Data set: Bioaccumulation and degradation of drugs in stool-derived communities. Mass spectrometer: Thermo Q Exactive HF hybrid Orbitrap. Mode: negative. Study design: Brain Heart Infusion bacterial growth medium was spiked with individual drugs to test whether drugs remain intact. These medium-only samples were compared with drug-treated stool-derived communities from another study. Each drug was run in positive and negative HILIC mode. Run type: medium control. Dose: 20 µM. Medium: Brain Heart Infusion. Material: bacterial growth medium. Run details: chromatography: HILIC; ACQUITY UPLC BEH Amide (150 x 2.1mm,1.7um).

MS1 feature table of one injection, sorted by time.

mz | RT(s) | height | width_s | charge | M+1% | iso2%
88.987 | 169 | 4.2e5 | 4 | - | - | -
445.194 | 169 | 3.1e5 | 4 | - | - | -
390.152 | 169 | 1.3e5 | 3 | - | - | -
111.029 | 169 | 1.3e5 | 5 | - | - | -
183.970 | 169 | 1.1e6 | 2 | - | - | -
315.081 | 169 | 9.4e5 | 2 | - | - | -
195.992 | 169 | 8.9e5 | 2 | - | - | -
389.168 | 169 | 7.1e5 | 4 | - | - | -
293.099 | 169 | 6.9e5 | 2 | - | - | -
297.086 | 169 | 6.1e5 | 2 | - | - | -
629.309 | 169 | 5.8e5 | 2 | 1 | 38 | -
383.114 | 169 | 5.5e5 | 2 | - | - | -
502.216 | 169 | 5.0e5 | 3 | - | - | -
85.028 | 169 | 4.9e5 | 4 | - | - | -
399.054 | 169 | 4.2e5 | 2 | - | - | -
345.050 | 169 | 3.6e5 | 2 | - | - | -
365.157 | 169 | 3.6e5 | 3 | - | - | -
95.024 | 169 | 3.5e5 | 3 | - | - | -
405.071 | 169 | 3.3e5 | 2 | - | - | -
419.131 | 169 | 3.3e5 | 2 | - | - | -
262.057 | 169 | 3.1e5 | 3 | - | - | -
573.253 | 169 | 3.0e5 | 2 | - | - | -
132.923 | 169 | 2.9e5 | 4 | - | - | -
132.042 | 169 | 2.9e5 | 2 | - | - | -
368.194 | 169 | 1.5e5 | 7 | - | - | -
220.082 | 169 | 1.5e6 | 2 | - | - | -
280.104 | 169 | 1.3e6 | 3 | - | - | -
147.042 | 169 | 1.1e6 | 2 | - | - | -
138.984 | 169 | 1.1e6 | 2 | - | - | -
417.163 | 169 | 9.4e5 | 2 | - | - | -
87.008 | 169 | 8.3e5 | 5 | - | - | -
374.169 | 169 | 8.0e5 | 2 | - | - | -
253.014 | 169 | 6.5e5 | 2 | - | - | -
191.003 | 169 | 6.3e5 | 3 | - | - | -
393.994 | 169 | 5.9e5 | 2 | - | - | -
279.018 | 169 | 5.6e5 | 2 | - | - | -
201.981 | 169 | 5.3e5 | 2 | - | - | -
111.019 | 169 | 4.5e5 | 15 | - | - | -
182.996 | 169 | 4.4e5 | 3 | - | - | -
676.308 | 169 | 4.2e5 | 2 | - | - | -
145.551 | 169 | 4.1e5 | 2 | - | - | -
146.542 | 169 | 3.9e5 | 2 | - | - | -
278.125 | 169 | 3.7e5 | 4 | - | - | -
94.994 | 169 | 3.5e5 | 3 | - | - | -
303.963 | 169 | 3.3e5 | 2 | - | - | -
260.039 | 169 | 3.0e5 | 2 | - | - | -
474.221 | 169 | 2.8e5 | 5 | - | - | -
267.072 | 169 | 2.6e5 | 4 | - | - | -
194.027 | 169 | 2.5e5 | 4 | - | - | -
658.306 | 169 | 2.4e5 | 2 | - | - | -
248.077 | 169 | 2.3e5 | 3 | - | - | -
382.173 | 169 | 2.1e5 | 5 | - | - | -
261.073 | 169 | 1.8e5 | 3 | - | - | -
239.077 | 170 | 1.5e6 | 2 | 1 | 14 | -
190.974 | 170 | 1.4e6 | 6 | - | - | -
258.110 | 170 | 6.0e5 | 2 | - | - | -
193.035 | 170 | 5.7e5 | 5 | - | - | -
602.196 | 170 | 5.7e5 | 2 | - | - | -
345.142 | 170 | 5.1e5 | 5 | - | - | -
205.976 | 170 | 4.6e5 | 1 | - | - | -
443.080 | 170 | 4.6e5 | 2 | - | - | -
289.068 | 170 | 3.2e5 | 3 | - | - | -
190.280 | 170 | 2.3e5 | 3 | - | - | -
199.072 | 170 | 2.0e5 | 2 | - | - | -
365.121 | 170 | 1.9e5 | 2 | - | - | -
78.958 | 170 | 1.6e5 | 3 | - | - | -
486.293 | 170 | 1.3e5 | 4 | - | - | -
228.099 | 170 | 1.4e6 | 2 | - | - | -
174.088 | 170 | 1.2e6 | 2 | - | - | -
456.210 | 170 | 8.6e5 | 2 | - | - | -
343.210 | 170 | 5.9e5 | 2 | - | - | -
337.126 | 170 | 3.2e5 | 3 | - | - | -
190.035 | 170 | 2.7e5 | 2 | - | - | -
474.184 | 170 | 2.1e5 | 3 | - | - | -
393.152 | 171 | 9.5e5 | 4 | - | - | -
202.083 | 171 | 6.6e5 | 4 | - | - | -
324.168 | 171 | 4.6e5 | 3 | - | - | -
329.220 | 171 | 3.8e5 | 5 | - | - | -
416.179 | 171 | 2.4e5 | 4 | - | - | -
291.120 | 171 | 1.4e5 | 3 | - | - | -
318.131 | 171 | 1.5e6 | 3 | 1 | 13 | -
523.325 | 171 | 1.3e6 | 3 | 1 | 32 | -
191.065 | 171 | 1.1e6 | 3 | - | - | -
171.006 | 171 | 1.1e6 | 2 | - | - | -
191.029 | 171 | 9.3e5 | 2 | - | - | -
276.120 | 171 | 6.5e5 | 4 | - | - | -
308.099 | 171 | 6.4e5 | 3 | - | - | -
293.049 | 171 | 5.4e5 | 2 | - | - | -
235.076 | 171 | 4.6e5 | 2 | - | - | -
343.235 | 171 | 3.2e5 | 3 | - | - | -
215.033 | 171 | 2.7e5 | 2 | - | - | -
423.152 | 171 | 2.0e5 | 2 | - | - | -
187.108 | 171 | 2.0e5 | 13 | - | - | -
313.152 | 171 | 1.9e5 | 2 | - | - | -
500.284 | 171 | 1.6e5 | 2 | - | - | -
319.115 | 171 | 1.5e5 | 3 | - | - | -
159.077 | 171 | 1.5e5 | 3 | - | - | -
134.017 | 171 | 1.4e5 | 3 | - | - | -
210.991 | 171 | 1.4e6 | 2 | - | - | -
547.227 | 171 | 1.1e6 | 2 | 2 | 62 | -
315.204 | 171 | 8.9e5 | 3 | - | - | -
511.098 | 171 | 5.3e5 | 1 | - | - | -
701.274 | 171 | 5.0e5 | 1 | - | - | -
559.199 | 171 | 4.8e5 | 2 | - | - | -
415.231 | 171 | 4.2e5 | 3 | - | - | -
537.168 | 171 | 2.9e5 | 2 | - | - | -
504.232 | 171 | 2.4e5 | 6 | - | - | -
415.184 | 171 | 2.1e5 | 4 | - | - | -
499.180 | 171 | 2.0e5 | 2 | - | - | -
589.210 | 172 | 1.5e6 | 2 | - | - | -
341.109 | 172 | 1.4e6 | 2 | 1 | 10 | -
377.086 | 172 | 1.2e6 | 2 | - | - | -
431.104 | 172 | 1.2e6 | 3 | 1 | 15 | -
545.184 | 172 | 1.1e6 | 2 | 1 | 25 | -
228.064 | 172 | 7.3e5 | 3 | - | - | -
729.232 | 172 | 7.2e5 | 2 | - | - | -
459.045 | 172 | 5.4e5 | 2 | - | - | -
598.284 | 172 | 5.2e5 | 2 | - | - | -
96.778 | 172 | 5.1e5 | 2 | - | - | -
473.163 | 172 | 4.5e5 | 2 | - | - | -
96.780 | 172 | 4.0e5 | 2 | - | - | -
385.173 | 172 | 4.0e5 | 2 | - | - | -
533.136 | 172 | 3.3e5 | 2 | - | - | -
601.211 | 172 | 3.0e5 | 2 | - | - | -
622.221 | 172 | 2.7e5 | 2 | - | - | -
600.299 | 172 | 2.6e5 | 2 | - | - | -
311.038 | 172 | 2.5e5 | 2 | - | - | -
122.072 | 172 | 2.5e5 | 2 | - | - | -
166.062 | 172 | 2.5e5 | 2 | - | - | -
168.042 | 172 | 2.5e5 | 2 | - | - | -
358.173 | 172 | 2.1e5 | 3 | - | - | -
592.210 | 172 | 2.0e5 | 2 | - | - | -
166.965 | 172 | 2.0e5 | 3 | - | - | -
218.030 | 172 | 1.8e5 | 3 | - | - | -
475.131 | 172 | 1.7e5 | 2 | - | - | -
558.216 | 172 | 8.4e5 | 2 | - | - | -
354.179 | 172 | 7.7e5 | 3 | 1 | 15 | -
722.301 | 172 | 6.6e5 | 2 | 1 | 41 | -
250.093 | 172 | 5.0e5 | 5 | - | - | -
414.200 | 172 | 4.2e5 | 2 | - | - | -
373.192 | 172 | 4.1e5 | 3 | - | - | -
167.997 | 172 | 3.5e5 | 2 | - | - | -
401.168 | 172 | 3.1e5 | 3 | - | - | -
173.926 | 172 | 2.8e5 | 3 | - | - | -
276.139 | 172 | 2.7e5 | 2 | - | - | -
587.268 | 172 | 2.7e5 | 3 | - | - | -
373.221 | 172 | 2.3e5 | 5 | - | - | -
320.146 | 172 | 2.0e5 | 2 | - | - | -
416.252 | 172 | 2.0e5 | 3 | - | - | -
304.145 | 172 | 1.9e5 | 2 | - | - | -
490.215 | 172 | 1.7e5 | 2 | - | - | -
403.184 | 173 | 1.6e6 | 6 | 1 | 15 | -
323.029 | 173 | 1.0e6 | 2 | - | - | -
433.194 | 173 | 1.0e6 | 2 | 1 | 20 | -
304.115 | 173 | 7.2e5 | 2 | - | - | -
329.147 | 173 | 4.4e5 | 3 | - | - | -
419.179 | 173 | 4.1e5 | 3 | - | - | -
447.174 | 173 | 3.1e5 | 2 | - | - | -
396.189 | 173 | 3.0e5 | 2 | - | - | -
543.690 | 173 | 2.8e5 | 4 | - | - | -
98.024 | 173 | 2.3e5 | 8 | - | - | -
395.131 | 173 | 1.9e5 | 2 | - | - | -
422.178 | 173 | 1.6e5 | 3 | - | - | -
229.083 | 173 | 1.6e5 | 2 | - | - | -
453.211 | 173 | 1.5e5 | 2 | - | - | -
272.173 | 173 | 1.6e6 | 3 | 1 | 11 | -
191.011 | 173 | 5.3e5 | 4 | - | - | -
473.091 | 173 | 5.3e5 | 2 | - | - | -
544.226 | 173 | 4.7e5 | 2 | - | - | -
178.072 | 173 | 4.6e5 | 2 | - | - | -
460.205 | 173 | 4.0e5 | 5 | 1 | 25 | -
375.152 | 173 | 2.5e5 | 3 | - | - | -
85.028 | 173 | 2.5e5 | 5 | - | - | -
348.141 | 173 | 2.3e5 | 2 | - | - | -
343.163 | 173 | 2.3e5 | 4 | - | - | -
487.216 | 173 | 2.0e5 | 5 | - | - | -
362.022 | 173 | 1.4e5 | 2 | - | - | -
161.056 | 174 | 1.0e6 | 3 | - | - | -
191.029 | 174 | 7.2e5 | 4 | - | - | -
246.109 | 174 | 6.6e5 | 2 | - | - | -
253.131 | 174 | 6.4e5 | 2 | - | - | -
677.338 | 174 | 5.0e5 | 3 | - | - | -
206.066 | 174 | 3.8e5 | 2 | - | - | -
405.071 | 174 | 3.6e5 | 3 | - | - | -
185.056 | 174 | 3.5e5 | 3 | - | - | -
191.006 | 174 | 2.8e5 | 5 | - | - | -
273.121 | 174 | 1.8e5 | 3 | - | - | -
115.003 | 174 | 1.0e6 | 2 | - | - | -
114.019 | 174 | 5.4e5 | 2 | - | - | -
133.027 | 174 | 4.4e5 | 2 | - | - | -
301.044 | 174 | 3.2e5 | 2 | - | - | -
543.243 | 174 | 3.2e5 | 3 | - | - | -
370.150 | 174 | 3.0e5 | 2 | - | - | -
236.023 | 174 | 2.8e5 | 2 | - | - | -
329.194 | 174 | 2.4e5 | 3 | - | - | -
198.991 | 174 | 2.2e5 | 2 | - | - | -
617.243 | 174 | 1.7e5 | 2 | - | - | -
400.232 | 174 | 1.7e5 | 3 | - | - | -
336.168 | 174 | 1.6e5 | 2 | - | - | -
320.062 | 174 | 1.4e5 | 3 | - | - | -
115.039 | 174 | 1.3e5 | 5 | - | - | -
475.167 | 174 | 1.3e5 | 2 | - | - | -
483.294 | 174 | 1.1e6 | 2 | 1 | 28 | -
202.083 | 174 | 6.5e5 | 3 | - | - | -
308.162 | 174 | 4.7e5 | 2 | - | - | -
371.157 | 174 | 4.5e5 | 4 | - | - | -
373.065 | 174 | 4.0e5 | 2 | - | - | -
197.895 | 174 | 4.0e5 | 2 | - | - | -
178.940 | 174 | 2.6e5 | 2 | - | - | -
469.134 | 174 | 2.4e5 | 2 | - | - | -
443.191 | 174 | 2.2e5 | 2 | - | - | -
256.997 | 174 | 1.8e5 | 2 | - | - | -
322.045 | 175 | 1.3e6 | 3 | - | - | -
196.950 | 175 | 1.2e6 | 2 | - | - | -
342.143 | 175 | 7.6e5 | 2 | - | - | -
443.632 | 175 | 6.3e5 | 2 | 2 | 51 | -
158.925 | 175 | 5.2e5 | 2 | - | - | -
420.022 | 175 | 5.0e5 | 2 | - | - | -
257.114 | 175 | 4.8e5 | 2 | - | - | -
294.928 | 175 | 4.6e5 | 2 | - | - | -
257.125 | 175 | 3.9e5 | 4 | - | - | -
581.271 | 175 | 3.7e5 | 2 | - | - | -
559.237 | 175 | 3.3e5 | 4 | 1 | 45 | -
178.884 | 175 | 3.2e5 | 2 | - | - | -
264.147 | 175 | 3.2e5 | 2 | - | - | -
310.152 | 175 | 2.3e5 | 3 | - | - | -
112.936 | 175 | 2.3e5 | 2 | - | - | -
259.034 | 175 | 2.2e5 | 2 | - | - | -
97.238 | 175 | 1.7e5 | 2 | - | - | -
73.232 | 175 | 1.6e5 | 2 | - | - | -
96.701 | 175 | 1.5e5 | 2 | - | - | -
300.060 | 175 | 1.5e5 | 2 | - | - | -
303.131 | 175 | 8.2e5 | 3 | - | - | -
164.956 | 175 | 4.7e5 | 3 | - | - | -
301.188 | 175 | 4.4e5 | 3 | - | - | -
210.962 | 175 | 4.0e5 | 3 | - | - | -
216.928 | 175 | 3.8e5 | 3 | - | - | -
376.136 | 175 | 3.5e5 | 3 | - | - | -
412.113 | 175 | 3.1e5 | 3 | - | - | -
331.055 | 175 | 3.0e5 | 3 | - | - | -
314.906 | 175 | 2.5e5 | 2 | - | - | -
270.157 | 175 | 2.2e5 | 3 | - | - | -
277.033 | 175 | 2.2e5 | 3 | - | - | -
358.066 | 175 | 2.2e5 | 2 | - | - | -
401.216 | 175 | 2.0e5 | 3 | - | - | -
544.192 | 175 | 1.4e5 | 3 | - | - | -
460.028 | 176 | 5.5e5 | 2 | - | - | -
199.001 | 176 | 2.8e5 | 2 | - | - | -
372.081 | 176 | 2.5e5 | 2 | - | - | -
203.019 | 176 | 2.2e5 | 2 | - | - | -
152.002 | 176 | 1.9e5 | 3 | - | - | -
332.110 | 176 | 1.8e5 | 5 | - | - | -
383.059 | 176 | 9.1e5 | 1 | - | - | -
369.058 | 176 | 8.9e5 | 1 | - | - | -
433.158 | 176 | 4.2e5 | 3 | - | - | -
300.049 | 176 | 4.2e5 | 3 | - | - | -
404.131 | 176 | 2.7e5 | 2 | - | - | -
248.077 | 176 | 2.5e5 | 4 | - | - | -
330.071 | 176 | 2.2e5 | 3 | - | - | -
567.255 | 176 | 1.4e5 | 2 | - | - | -
274.105 | 177 | 1.0e6 | 3 | 1 | 15 | -
444.246 | 177 | 7.2e5 | 3 | - | - | -
268.055 | 177 | 6.2e5 | 1 | - | - | -
328.174 | 177 | 6.0e5 | 2 | - | - | -
236.077 | 177 | 4.4e5 | 4 | - | - | -
293.099 | 177 | 3.2e5 | 3 | - | - | -
297.083 | 177 | 2.7e5 | 3 | - | - | -
307.115 | 177 | 2.5e5 | 4 | - | - | -
251.115 | 177 | 2.2e5 | 3 | - | - | -
502.252 | 177 | 1.8e5 | 2 | - | - | -
308.099 | 177 | 1.5e6 | 2 | 1 | 14 | -
393.222 | 177 | 1.5e6 | 2 | - | - | -
309.132 | 177 | 1.5e6 | 2 | - | - | -
174.101 | 177 | 1.5e6 | 2 | - | - | -
246.073 | 177 | 1.3e6 | 2 | - | - | -
188.067 | 177 | 1.2e6 | 2 | - | - | -
445.193 | 177 | 1.2e6 | 2 | 1 | 14 | -
567.334 | 177 | 1.0e6 | 1 | - | - | -
266.088 | 177 | 9.1e5 | 3 | - | - | -
156.077 | 177 | 8.1e5 | 2 | - | - | -
180.148 | 177 | 7.9e5 | 2 | - | - | -
619.306 | 177 | 7.9e5 | 2 | - | - | -
155.059 | 177 | 6.1e5 | 3 | - | - | -
673.270 | 177 | 5.4e5 | 3 | 1 | 46 | -
521.328 | 177 | 4.8e5 | 2 | - | - | -
93.045 | 177 | 3.8e5 | 3 | - | - | -
420.174 | 177 | 3.8e5 | 2 | - | - | -
673.317 | 177 | 3.6e5 | 3 | - | - | -
110.072 | 177 | 3.1e5 | 2 | - | - | -
137.035 | 177 | 2.4e5 | 2 | - | - | -
262.105 | 177 | 2.3e5 | 4 | - | - | -
531.279 | 177 | 1.9e5 | 3 | - | - | -
373.209 | 177 | 1.5e6 | 2 | 1 | 18 | -
292.115 | 177 | 1.2e6 | 2 | - | - | -
345.214 | 177 | 1.1e6 | 2 | 1 | 17 | -
242.151 | 177 | 1.1e6 | 2 | - | - | -
259.105 | 177 | 1.0e6 | 2 | - | - | -
280.104 | 177 | 7.0e5 | 3 | - | - | -
239.115 | 177 | 6.4e5 | 2 | - | - | -
195.051 | 177 | 6.1e5 | 3 | - | - | -
472.205 | 177 | 5.4e5 | 2 | - | - | -
289.115 | 177 | 5.2e5 | 2 | - | - | -
376.102 | 177 | 4.8e5 | 2 | - | - | -
362.121 | 177 | 4.7e5 | 3 | - | - | -
505.179 | 177 | 4.7e5 | 2 | - | - | -
387.152 | 177 | 4.3e5 | 2 | - | - | -
379.136 | 177 | 3.5e5 | 2 | - | - | -
372.225 | 177 | 3.5e5 | 3 | - | - | -
430.230 | 177 | 3.3e5 | 2 | - | - | -
455.263 | 177 | 2.7e5 | 2 | - | - | -
351.141 | 177 | 2.3e5 | 2 | - | - | -
402.236 | 177 | 2.3e5 | 3 | - | - | -
375.152 | 177 | 2.0e5 | 2 | - | - | -
108.056 | 177 | 1.8e5 | 3 | - | - | -
501.268 | 177 | 1.7e5 | 3 | - | - | -
243.062 | 178 | 1.4e6 | 2 | 1 | 14 | -
211.083 | 178 | 1.2e6 | 2 | 1 | 12 | -
215.067 | 178 | 1.1e6 | 2 | - | - | -
116.928 | 178 | 1.0e6 | 10 | - | - | -
287.173 | 178 | 9.6e5 | 2 | 1 | 12 | -
171.041 | 178 | 9.0e5 | 2 | - | - | -
388.147 | 178 | 8.7e5 | 2 | 1 | 10 | -
162.040 | 178 | 8.5e5 | 2 | - | - | -
290.100 | 178 | 7.6e5 | 3 | - | - | -
190.072 | 178 | 7.3e5 | 4 | - | - | -
325.162 | 178 | 7.0e5 | 2 | - | - | -
153.148 | 178 | 5.6e5 | 2 | - | - | -
189.051 | 178 | 5.5e5 | 3 | - | - | -
358.210 | 178 | 5.0e5 | 2 | - | - | -
359.194 | 178 | 4.9e5 | 3 | - | - | -
361.137 | 178 | 4.8e5 | 3 | 1 | 18 | -
423.163 | 178 | 4.0e5 | 4 | 2 | 34 | -
460.242 | 178 | 3.7e5 | 3 | - | - | -
331.126 | 178 | 3.5e5 | 3 | - | - | -
367.136 | 178 | 3.2e5 | 2 | - | - | -
61.987 | 178 | 3.1e5 | 8 | - | - | -
248.089 | 178 | 2.9e5 | 2 | - | - | -
340.163 | 178 | 2.9e5 | 3 | - | - | -
420.235 | 178 | 2.8e5 | 3 | - | - | -
276.084 | 178 | 2.8e5 | 5 | - | - | -
388.220 | 178 | 2.7e5 | 2 | - | - | -
391.147 | 178 | 2.7e5 | 3 | - | - | -
425.179 | 178 | 2.5e5 | 2 | - | - | -
349.137 | 178 | 2.3e5 | 2 | - | - | -
113.035 | 178 | 2.1e5 | 3 | - | - | -
408.199 | 178 | 1.9e5 | 2 | - | - | -
296.136 | 178 | 1.8e5 | 2 | - | - | -
432.174 | 178 | 1.8e5 | 2 | - | - | -
416.215 | 178 | 1.7e5 | 2 | - | - | -
132.923 | 178 | 1.7e5 | 4 | - | - | -
367.174 | 178 | 1.7e5 | 2 | - | - | -
459.258 | 178 | 1.7e5 | 3 | - | - | -
429.247 | 178 | 1.5e5 | 2 | - | - | -
177.059 | 178 | 1.4e5 | 2 | - | - | -
473.273 | 178 | 1.4e5 | 2 | - | - | -
260.089 | 178 | 1.5e6 | 6 | 1 | 11 | -
337.126 | 178 | 7.3e5 | 3 | - | - | -
115.920 | 178 | 6.4e5 | 10 | - | - | -
460.224 | 178 | 6.0e5 | 2 | 1 | 26 | -
406.220 | 178 | 6.0e5 | 3 | - | - | -
492.294 | 178 | 5.2e5 | 2 | 1 | 28 | -
320.110 | 178 | 5.0e5 | 3 | - | - | -
245.089 | 178 | 3.4e5 | 2 | - | - | -
382.173 | 178 | 3.4e5 | 2 | - | - | -
357.104 | 178 | 3.1e5 | 2 | - | - | -
326.147 | 178 | 3.1e5 | 2 | - | - | -
485.200 | 178 | 2.9e5 | 2 | - | - | -
305.018 | 178 | 2.6e5 | 2 | - | - | -
479.200 | 178 | 2.6e5 | 1 | - | - | -
403.147 | 178 | 2.4e5 | 3 | - | - | -
395.131 | 178 | 2.3e5 | 3 | - | - | -
318.094 | 178 | 2.3e5 | 2 | - | - | -
444.174 | 178 | 2.3e5 | 3 | - | - | -
390.116 | 178 | 2.3e5 | 2 | - | - | -
294.083 | 179 | 1.2e6 | 4 | 1 | 8 | -
491.164 | 179 | 1.0e6 | 3 | 1 | 25 | -
348.105 | 179 | 8.0e5 | 3 | 1 | 14 | -
497.102 | 179 | 4.5e5 | 2 | - | - | -
365.120 | 179 | 3.7e5 | 3 | - | - | -
316.115 | 179 | 3.3e5 | 4 | - | - | -
317.183 | 179 | 3.1e5 | 3 | - | - | -
418.158 | 179 | 1.6e5 | 3 | - | - | -
814.794 | 179 | 1.4e5 | 2 | - | - | -
282.121 | 179 | 1.2e6 | 3 | 1 | 14 | -
245.126 | 179 | 1.0e6 | 2 | 1 | 8 | 18
519.158 | 179 | 4.2e5 | 2 | - | - | -
660.809 | 179 | 3.6e5 | 3 | 1 | 27 | -
462.185 | 179 | 3.2e5 | 3 | - | - | -
317.110 | 179 | 3.1e5 | 5 | - | - | -
242.078 | 179 | 2.8e5 | 3 | - | - | -
191.008 | 179 | 2.3e5 | 3 | - | - | -
306.095 | 179 | 1.6e5 | 2 | - | - | -
171.006 | 179 | 1.4e5 | 2 | - | - | -
274.152 | 179 | 6.7e5 | 2 | - | - | -
229.046 | 179 | 3.5e5 | 3 | - | - | -
532.238 | 179 | 3.0e5 | 3 | 1 | 27 | -
490.180 | 179 | 2.2e5 | 3 | - | - | -
520.750 | 179 | 1.7e5 | 2 | 2 | 52 | -
540.172 | 179 | 1.6e5 | 2 | - | - | -
190.969 | 180 | 6.6e5 | 5 | 1 | 8 | -
